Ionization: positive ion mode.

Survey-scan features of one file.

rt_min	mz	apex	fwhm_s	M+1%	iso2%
7.55	100.015	7.1e0	3	-	-
7.55	114.992	4.1e0	5	-	-
7.56	100.509	1.7e1	4	-	-
7.57	102.033	1.4e1	3	-	-
7.58	210.921	6.1e0	5	-	-
7.59	110.514	5.1e0	4	-	-
7.60	112.018	7.3e1	11	-	-
7.62	112.519	8.1e0	7	-	-
7.63	141.961	6.9e1	7	-	-
7.63	115.960	8.1e0	2	-	-
7.63	126.984	4.1e0	5	-	-
7.64	112.967	1.2e1	9	-	-
7.64	113.961	2.8e1	6	-	-
7.65	182.983	3.3e1	3	-	-
7.65	258.894	2.1e1	5	-	-
7.65	140.995	1.3e1	5	-	-
7.65	114.970	1.1e1	4	-	-
7.66	186.962	9.4e1	5	-	-
7.67	100.509	2.0e1	5	-	-
7.67	149.945	7.1e0	3	-	-
7.69	237.147	7.3e1	4	-	-
7.69	310.075	1.1e1	4	-	-
7.69	238.069	6.6e1	5	-	-
7.69	271.086	6.3e1	6	-	-
7.69	119.093	1.6e1	6	-	-
7.70	227.134	2.2e1	4	-	-
7.70	139.020	1.3e1	6	-	-
7.70	485.230	1.3e1	3	-	-
7.70	145.958	8.7e0	7	-	-
7.72	267.108	1.5e1	5	-	-
7.73	100.017	5.1e0	3	-	-
7.75	128.952	4.2e1	10	-	-
7.75	110.021	4.9e1	8	-	-
7.75	113.968	4.3e1	9	-	-
7.75	242.894	7.1e0	3	-	-
7.76	115.968	7.0e0	4	-	-
7.77	201.020	1.1e1	5	-	-
7.77	131.965	7.1e0	6	-	-
7.77	178.986	5.2e0	5	-	-
7.78	101.043	1.0e1	5	-	-
7.80	114.971	1.6e1	7	-	-
7.80	100.007	5.1e0	4	-	-
7.80	140.005	7.6e0	7	-	-
7.82	141.000	1.3e1	3	-	-
7.83	110.017	5.1e1	10	-	-
7.83	100.508	2.3e1	6	-	-
7.84	159.969	2.1e1	4	-	-
7.84	111.983	1.3e1	4	-	-
7.84	143.043	8.1e0	5	-	-
7.86	169.978	2.2e1	3	-	-
7.86	102.026	2.1e1	3	-	-
7.86	143.963	1.8e1	5	-	-
7.86	117.956	7.1e0	7	-	-
7.86	109.017	5.1e0	5	-	-
7.86	139.988	1.4e1	4	-	-
7.88	172.970	1.7e1	5	-	-
7.90	159.967	2.5e1	5	-	-
7.90	169.970	1.9e1	6	-	-
7.91	139.018	1.2e1	9	-	-
7.91	126.954	6.2e0	4	-	-
7.91	128.954	5.2e1	8	-	-
7.92	141.002	1.6e1	4	-	-
7.92	145.937	9.8e0	3	-	-
7.92	147.962	7.5e0	3	-	-
7.92	185.995	4.6e0	4	-	-
7.93	618.202	9.1e0	4	-	-
7.95	548.316	7.1e0	4	-	-
7.96	101.045	1.0e1	3	-	-
7.96	100.518	9.2e0	4	-	-
7.96	618.299	5.1e0	4	-	-
7.97	505.257	1.0e1	5	-	-
7.97	569.308	1.2e1	7	-	-
8.02	111.519	1.7e1	3	-	-
8.02	113.019	1.4e1	6	-	-
8.02	583.328	1.3e1	3	-	-
8.03	139.031	1.3e1	3	-	-
8.04	144.979	6.1e0	3	-	-
8.04	119.054	4.1e0	3	-	-
8.06	141.960	5.2e1	7	-	-
8.06	149.969	1.7e1	4	-	-
8.07	143.966	1.6e1	3	-	-
8.07	112.969	1.5e1	4	-	-
8.07	145.949	1.4e1	6	-	-
8.07	862.303	5.1e0	3	-	-
8.08	111.976	1.2e1	4	-	-
8.09	141.005	1.1e1	4	-	-
8.10	549.321	1.2e1	4	-	-
8.12	128.958	4.7e1	9	-	-
8.13	129.040	1.2e1	4	-	-
8.14	158.006	3.8e1	3	-	-
8.14	100.509	2.3e1	6	-	-
8.16	112.962	1.2e1	5	-	-
8.17	102.096	1.0e1	5	-	-
8.18	171.995	3.4e1	3	-	-
8.18	149.959	2.0e1	3	-	-
8.18	114.969	1.0e1	4	-	-
8.18	102.089	8.1e0	5	-	-
8.19	110.018	5.9e1	12	-	-
8.19	169.984	2.4e1	8	-	-
8.19	260.893	6.1e0	5	-	-
8.19	125.968	6.1e0	3	-	-
8.21	111.977	1.9e1	6	-	-
8.22	224.021	3.0e0	6	-	-
8.23	141.964	6.2e1	3	-	-
8.23	110.021	4.6e1	10	-	-
8.23	143.961	2.1e1	8	-	-
8.24	187.961	1.1e1	4	-	-
8.24	114.974	5.1e0	4	-	-
8.25	187.965	1.2e1	6	-	-
8.25	172.967	1.1e1	5	-	-
8.25	100.014	8.0e0	4	-	-
8.28	171.996	2.9e1	10	-	-
8.28	176.984	8.1e0	4	-	-
8.29	228.199	4.3e1	6	-	-
8.29	112.518	1.3e1	4	-	-
8.30	119.048	7.3e0	5	-	-
8.30	115.003	4.7e0	4	-	-
8.31	184.985	3.4e1	4	-	-
8.31	159.969	2.9e1	5	-	-
8.31	111.520	2.5e1	8	-	-
8.33	303.883	2.1e1	4	-	-
8.33	112.960	1.2e1	6	-	-
8.33	102.030	1.0e1	4	-	-
8.33	115.961	9.1e0	8	-	-
8.36	172.975	1.9e1	6	-	-
8.36	126.970	1.3e1	3	-	-
8.41	112.018	8.7e1	11	-	-
8.41	154.990	2.9e1	3	-	-
8.42	112.522	2.0e1	9	-	-
8.42	111.982	1.7e1	3	-	-
8.43	113.967	5.2e1	21	-	-
8.43	102.091	7.1e0	5	-	-
8.43	101.043	7.1e0	6	-	-
8.44	139.014	1.2e1	5	-	-
8.44	101.045	1.0e1	6	-	-
8.44	142.961	9.0e0	8	-	-
8.44	129.963	4.3e0	5	-	-
8.45	102.515	7.1e0	2	-	-
8.46	141.962	6.2e1	7	-	-
8.46	101.503	4.1e0	6	-	-
8.47	111.979	1.7e1	15	-	-
8.47	101.011	5.1e0	5	-	-
8.48	116.973	3.0e0	7	-	-
8.49	100.506	2.0e1	3	-	-
8.51	110.016	4.7e1	4	-	-
8.51	124.956	4.1e0	3	-	-
8.52	141.958	4.6e1	6	-	-
8.52	137.973	6.1e0	5	-	-
8.53	114.975	1.3e1	4	-	-
8.53	145.926	1.1e1	3	-	-
8.55	113.022	1.3e1	6	-	-
8.56	147.969	1.3e1	6	-	-
8.57	144.983	9.1e0	4	-	-
8.57	112.519	1.4e1	6	-	-
8.59	169.989	2.2e1	3	-	-
8.59	126.962	6.4e0	5	-	-
8.60	141.965	6.4e1	4	-	-
8.60	114.998	5.1e0	5	-	-
8.60	109.022	4.1e0	6	-	-
8.61	128.949	3.6e1	5	-	-
8.61	114.014	4.5e0	6	-	-
8.62	114.966	1.0e1	6	-	-
8.64	127.975	5.1e0	4	-	-
8.67	172.970	1.3e1	5	-	-
8.68	128.956	4.4e1	5	-	-
8.68	139.986	2.2e1	7	-	-
8.69	100.018	1.0e1	5	-	-
8.71	114.971	1.0e1	3	-	-
8.71	210.920	3.7e0	5	-	-
8.73	172.974	1.2e1	5	-	-
8.73	115.966	1.4e1	7	-	-
8.73	109.515	4.4e0	4	-	-
8.74	128.953	4.4e1	4	-	-
8.75	115.959	6.3e0	4	-	-
8.77	113.968	4.7e1	7	-	-
8.78	145.925	1.5e1	5	-	-
8.79	113.963	4.3e1	5	-	-
8.79	112.017	9.0e1	7	-	-
8.82	128.953	4.5e1	9	-	-
8.82	171.998	3.2e1	3	-	-
8.83	112.019	8.5e1	5	-	-
8.83	128.958	4.6e1	5	-	-
8.83	101.074	1.2e1	6	-	-
8.84	113.018	2.5e1	5	-	-
8.84	159.966	2.4e1	9	-	-
8.84	126.958	6.1e0	4	-	-
8.84	157.033	5.1e0	4	-	-
8.85	139.018	1.3e1	4	-	-
8.86	100.510	2.2e1	8	-	-
8.87	154.987	3.4e1	6	-	-
8.89	143.960	2.6e1	5	-	-
8.89	200.020	7.4e0	5	-	-
8.90	112.016	8.6e1	4	-	-
8.91	112.959	1.1e1	6	-	-
8.92	187.969	1.0e1	4	-	-
8.92	290.258	4.1e0	5	-	-
8.93	183.008	1.6e1	5	-	-
8.94	241.889	3.3e1	8	-	-
8.95	139.035	1.0e1	5	-	-
8.95	157.023	5.1e0	4	-	-
